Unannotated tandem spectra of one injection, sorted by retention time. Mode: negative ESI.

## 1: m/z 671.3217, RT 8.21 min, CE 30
strong (>30%): 671.3245
medium (5-30%): 653.3370

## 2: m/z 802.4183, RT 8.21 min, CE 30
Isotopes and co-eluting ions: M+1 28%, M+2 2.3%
strong (>30%): 802.4253
weak (<5%): 772.3813 742.3231

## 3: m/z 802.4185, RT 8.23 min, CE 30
strong (>30%): 802.4245
weak (<5%): 772.3984 740.5237 784.4368 784.3866 689.3890

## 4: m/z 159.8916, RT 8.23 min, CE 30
strong (>30%): 59.0148 60.0202
medium (5-30%): 159.8945

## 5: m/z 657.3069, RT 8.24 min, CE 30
strong (>30%): 657.3057
weak (<5%): 262.0940 59.0137 613.4080

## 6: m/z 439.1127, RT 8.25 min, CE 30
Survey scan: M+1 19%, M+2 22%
strong (>30%): 265.1487

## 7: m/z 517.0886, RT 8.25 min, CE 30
strong (>30%): 265.1485
medium (5-30%): 480.8664

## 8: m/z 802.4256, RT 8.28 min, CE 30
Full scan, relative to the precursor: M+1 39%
strong (>30%): 802.4216
weak (<5%): 141.0145

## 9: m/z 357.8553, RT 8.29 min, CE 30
strong (>30%): 260.8669 340.8319 61.9893
medium (5-30%): 61.8056

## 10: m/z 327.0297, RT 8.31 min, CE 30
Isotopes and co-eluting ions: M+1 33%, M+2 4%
strong (>30%): 126.0575
medium (5-30%): 109.0816 265.1519 61.9887 96.9663 308.9272
weak (<5%): 172.9551

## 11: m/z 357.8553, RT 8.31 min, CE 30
strong (>30%): 260.8657 340.8149 258.9159 61.9891

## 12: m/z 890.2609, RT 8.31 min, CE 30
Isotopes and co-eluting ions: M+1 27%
strong (>30%): 890.2670
weak (<5%): 665.2304 61.9899

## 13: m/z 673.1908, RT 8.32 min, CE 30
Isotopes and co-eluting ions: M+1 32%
strong (>30%): 577.1671 643.1884
medium (5-30%): 643.6895 629.3742 577.6726 436.1002 517.1268 161.0546 575.3529 546.8841
weak (<5%): 577.6467

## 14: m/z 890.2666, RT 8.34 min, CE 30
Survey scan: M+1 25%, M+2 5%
strong (>30%): 890.2719
weak (<5%): 665.2144 749.2290 827.2727

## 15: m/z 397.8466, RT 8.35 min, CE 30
strong (>30%): 299.8633 220.8766 299.8769 61.9889 317.8721
medium (5-30%): 237.9126 258.8512 141.0174 237.8979 61.9816 59.0152

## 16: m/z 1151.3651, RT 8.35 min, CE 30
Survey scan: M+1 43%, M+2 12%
strong (>30%): 1031.3439 1133.3551
medium (5-30%): 1151.3483 1133.3940 989.3401 1010.6157 989.2805 869.2727 1058.4246 1031.2770 869.2407 1133.3131 503.1581

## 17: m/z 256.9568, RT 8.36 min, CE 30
strong (>30%): 178.9829 212.9028 238.9510 158.9225 130.9528
medium (5-30%): 158.9311 155.0280 78.9567 196.9101

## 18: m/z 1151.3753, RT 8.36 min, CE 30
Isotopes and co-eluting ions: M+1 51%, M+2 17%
strong (>30%): 1031.3259 1133.3857 1151.3606 1031.3597 1059.5619 989.2997
medium (5-30%): 1031.2682 971.2933 1151.3901 1133.3408

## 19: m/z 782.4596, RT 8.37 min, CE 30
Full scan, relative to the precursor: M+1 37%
strong (>30%): 782.4695
medium (5-30%): 782.4207
weak (<5%): 782.5168 782.5502

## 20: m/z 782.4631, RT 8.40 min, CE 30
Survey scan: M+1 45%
strong (>30%): 782.4659
weak (<5%): 698.2050 141.0175 689.7119

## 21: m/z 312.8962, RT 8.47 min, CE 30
strong (>30%): 276.8777
medium (5-30%): 276.8436 234.9175 274.8806 258.9243 59.0137 232.8873 258.9123 250.9891
weak (<5%): 129.0218

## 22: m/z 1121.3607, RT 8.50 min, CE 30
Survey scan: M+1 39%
strong (>30%): 1121.3667 959.3043 899.2948 665.2147 1043.3160 959.3386 1001.3369
medium (5-30%): 839.2952 797.2767 1061.3107 503.1688 1059.3663 1043.3481 1001.2723 635.1853 797.2473 503.1415 1015.0515

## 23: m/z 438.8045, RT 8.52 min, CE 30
strong (>30%): 265.1482
medium (5-30%): 340.8285

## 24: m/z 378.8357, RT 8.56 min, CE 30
strong (>30%): 158.9233 340.8326 59.0140 238.8909 360.9379
medium (5-30%): 78.9609 272.9115 342.8298 318.8521 300.8489 126.9094 360.8071 316.8413 316.9005 262.8596 258.9726 360.8751 318.8683

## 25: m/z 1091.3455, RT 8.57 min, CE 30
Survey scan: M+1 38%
strong (>30%): 1091.3524 1073.3472 989.3142
medium (5-30%): 1031.3333 647.1995 1073.3063 1031.3733
weak (<5%): 1031.4093 996.7111 947.7827

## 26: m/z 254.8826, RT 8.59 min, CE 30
strong (>30%): 80.9172 78.9612
medium (5-30%): 236.8840 192.9098 192.9286 192.9481 218.8640 194.9381 174.9431 236.8665

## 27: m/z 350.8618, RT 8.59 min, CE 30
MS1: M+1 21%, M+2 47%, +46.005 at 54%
strong (>30%): 116.9284
medium (5-30%): 248.9833 59.0130 254.8835 99.9282 314.8718 236.8775 288.9118 61.9907

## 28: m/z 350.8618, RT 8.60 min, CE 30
strong (>30%): 116.9295 254.8869 236.8731
medium (5-30%): 266.1487 59.0150 240.9600 288.9100 288.8698 272.8582 247.0681 306.9008 267.1448 248.9803 245.1253 242.8558 314.8416 314.8815 290.8792

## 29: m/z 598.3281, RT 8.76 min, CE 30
strong (>30%): 598.3326
medium (5-30%): 500.7606 568.3441
weak (<5%): 568.3028 536.7400 402.7815 500.7347 562.7892 59.0133 580.3264 61.9917

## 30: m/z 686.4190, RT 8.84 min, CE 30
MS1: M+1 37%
strong (>30%): 686.4232
medium (5-30%): 642.3954
weak (<5%): 385.2412 642.3691 596.3149 385.2600 684.2537 141.0195

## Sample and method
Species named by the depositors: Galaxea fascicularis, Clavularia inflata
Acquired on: ABI Sciex 6600 TripleTOF
Preparation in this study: Frozen holobiont ground, extracted with methanol/acetonitrile/water (2:2:1), dried, reconstituted in acetonitrile/water; HILIC (BEH Amide) LC-MS/MS on TripleTOF 6600, IDA, positive and negative modes.
Sample: material: whole coral holobiont; time: 72 h; treatment: heat stress (33 °C); method: HILIC, negative mode
Study: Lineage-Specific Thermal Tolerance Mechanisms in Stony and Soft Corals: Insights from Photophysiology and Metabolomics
